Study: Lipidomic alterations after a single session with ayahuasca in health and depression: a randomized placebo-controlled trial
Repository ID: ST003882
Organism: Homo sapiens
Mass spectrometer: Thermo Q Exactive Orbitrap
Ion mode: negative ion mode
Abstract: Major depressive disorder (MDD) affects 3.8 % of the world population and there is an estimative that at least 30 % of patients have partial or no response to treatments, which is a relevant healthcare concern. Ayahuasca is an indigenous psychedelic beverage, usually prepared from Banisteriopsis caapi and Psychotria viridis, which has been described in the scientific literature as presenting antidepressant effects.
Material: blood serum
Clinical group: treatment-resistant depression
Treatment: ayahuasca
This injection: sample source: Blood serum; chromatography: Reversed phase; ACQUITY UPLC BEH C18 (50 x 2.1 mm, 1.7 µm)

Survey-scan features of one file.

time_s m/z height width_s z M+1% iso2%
806 636.975 2.4e5 9 - - -
806 159.015 1.9e5 7 - - -
806 144.111 1.6e5 6 - - -
807 748.920 3.5e5 7 - - -
807 217.020 3.4e5 28 - - -
807 814.945 3.2e5 10 - - -
807 336.966 3.2e5 18 - - -
807 576.947 3.0e5 7 - - -
807 125.097 2.6e5 14 - - -
807 750.910 1.8e5 7 - - -
807 534.986 1.7e5 16 - - -
807 314.980 5.5e5 23 - - -
807 605.024 4.6e5 9 1 40 -
807 682.972 4.5e5 9 - - -
807 830.922 3.8e5 7 - - -
807 189.007 3.3e5 14 - - -
807 552.971 3.0e5 12 - - -
807 617.959 2.8e5 9 - - -
807 367.029 2.7e5 14 - - -
807 363.008 2.7e5 12 - - -
807 189.980 2.5e5 24 - - -
807 206.980 2.2e5 23 - - -
807 726.939 1.8e5 4 - - -
807 630.958 1.8e5 17 - - -
807 194.928 1.7e5 9 - - -
808 756.996 4.9e5 9 1 40 -
808 590.940 4.3e5 7 - - -
808 554.972 3.7e5 14 - - -
808 732.948 3.5e5 14 - - -
808 416.974 3.1e5 18 - - -
808 234.976 2.5e5 17 - - -
808 255.949 2.5e5 12 - - -
808 351.122 2.0e5 5 - - -
808 758.959 1.8e5 6 - - -
808 700.980 1.6e5 4 - - -
809 656.956 5.0e5 10 - - -
809 622.005 4.8e5 13 - - -
809 264.946 4.0e5 21 - - -
809 536.974 3.8e5 15 - - -
809 219.999 3.5e5 18 - - -
809 618.978 2.7e5 18 - - -
809 860.993 2.5e5 13 - - -
809 764.975 2.2e5 4 - - -
809 352.918 1.9e5 6 - - -
809 259.155 1.8e5 15 - - -
809 241.145 1.4e5 4 - - -
810 460.988 5.4e5 15 - - -
810 203.983 5.3e5 21 - - -
810 674.993 5.0e5 13 - - -
810 763.012 2.8e5 11 - - -
810 525.019 2.6e5 11 - - -
810 276.931 2.5e5 12 - - -
810 157.036 2.4e5 12 - - -
810 508.937 2.3e5 10 - - -
810 340.203 2.2e5 14 - - -
810 411.179 1.7e5 13 - - -
810 161.045 1.6e5 12 - - -
810 854.977 5.5e5 15 - - -
810 751.569 4.9e5 12 1 59 -
810 508.240 3.0e5 18 - - -
810 583.029 2.5e5 8 - - -
810 974.564 2.4e5 17 - - -
810 683.594 1.8e5 13 - - -
810 363.203 1.6e5 7 - - -
811 221.999 3.8e5 18 - - -
811 481.221 2.8e5 4 - - -
811 494.224 2.6e5 13 - - -
811 409.163 2.6e5 17 - - -
811 451.043 1.8e5 4 - - -
811 429.249 1.6e5 13 - - -
811 494.261 1.4e5 5 - - -
812 519.002 4.6e5 13 - - -
812 174.992 4.1e5 24 - - -
812 459.001 3.4e5 15 - - -
812 313.166 1.7e5 13 - - -
812 436.182 1.7e5 8 - - -
812 594.313 1.7e5 17 - - -
812 503.026 1.5e5 6 - - -
812 382.981 1.5e5 6 - - -
812 652.356 1.4e5 4 - - -
813 217.090 5.1e5 9 - - -
813 224.993 4.2e5 20 - - -
813 450.199 2.9e5 12 - - -
813 691.974 2.5e5 12 - - -
813 403.197 2.3e5 12 - - -
813 451.211 2.2e5 15 - - -
813 550.251 1.9e5 10 - - -
813 245.103 1.7e5 16 - - -
813 643.555 3.0e5 8 - - -
813 773.977 2.9e5 18 - - -
813 675.996 2.8e5 5 - - -
813 780.589 2.5e5 12 - - -
813 661.548 2.3e5 10 - - -
813 531.946 2.2e5 7 - - -
813 445.244 2.1e5 10 - - -
813 385.187 2.1e5 7 - - -
813 113.061 1.9e5 13 - - -
813 503.287 1.5e5 9 - - -
813 301.130 1.2e5 4 - - -
814 204.026 3.4e5 24 - - -
